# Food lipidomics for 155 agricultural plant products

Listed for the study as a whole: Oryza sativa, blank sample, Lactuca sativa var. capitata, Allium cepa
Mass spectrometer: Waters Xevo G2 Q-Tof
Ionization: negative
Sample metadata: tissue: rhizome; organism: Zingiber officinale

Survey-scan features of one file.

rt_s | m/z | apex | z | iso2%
14 | 146.965 | 3.1e3 | - | -
14 | 341.107 | 1.4e3 | - | -
15 | 289.071 | 3.5e3 | 1 | -
15 | 405.155 | 2.3e3 | - | -
15 | 375.145 | 1.7e3 | - | -
15 | 179.056 | 1.2e3 | - | -
15 | 162.940 | 1.2e3 | - | -
15 | 391.174 | 7.8e3 | - | -
15 | 387.144 | 7.7e3 | 1 | -
15 | 447.165 | 3.7e3 | - | -
15 | 361.161 | 2.9e3 | - | -
15 | 345.137 | 2.3e3 | - | -
15 | 112.989 | 2.1e3 | - | -
15 | 449.180 | 1.6e3 | - | -
17 | 389.160 | 2.7e4 | 1 | -
17 | 491.192 | 1.2e4 | 1 | -
17 | 401.159 | 1.1e4 | 1 | -
17 | 403.175 | 8.0e3 | 1 | -
17 | 359.149 | 7.9e3 | 1 | -
17 | 142.998 | 4.9e3 | - | -
17 | 179.070 | 3.4e3 | - | -
17 | 165.054 | 2.2e3 | - | -
17 | 131.046 | 1.1e3 | - | -
19 | 431.171 | 1.5e5 | 1 | 13
19 | 373.165 | 2.5e4 | 1 | -
19 | 415.176 | 8.4e3 | 1 | -
19 | 494.166 | 3.7e3 | - | -
19 | 331.153 | 3.1e3 | 1 | -
19 | 413.161 | 1.4e3 | - | -
19 | 158.975 | 1.4e3 | - | -
19 | 329.142 | 1.2e3 | - | -
19 | 100.933 | 1.1e3 | - | -
21 | 475.197 | 3.5e4 | 1 | -
21 | 371.149 | 1.4e4 | 1 | -
21 | 445.186 | 1.2e4 | 1 | -
21 | 503.252 | 2.8e3 | - | -
21 | 341.138 | 1.4e3 | - | -
25 | 309.111 | 9.6e2 | - | -
27 | 279.159 | 3.4e3 | - | -
27 | 417.191 | 3.3e3 | - | -
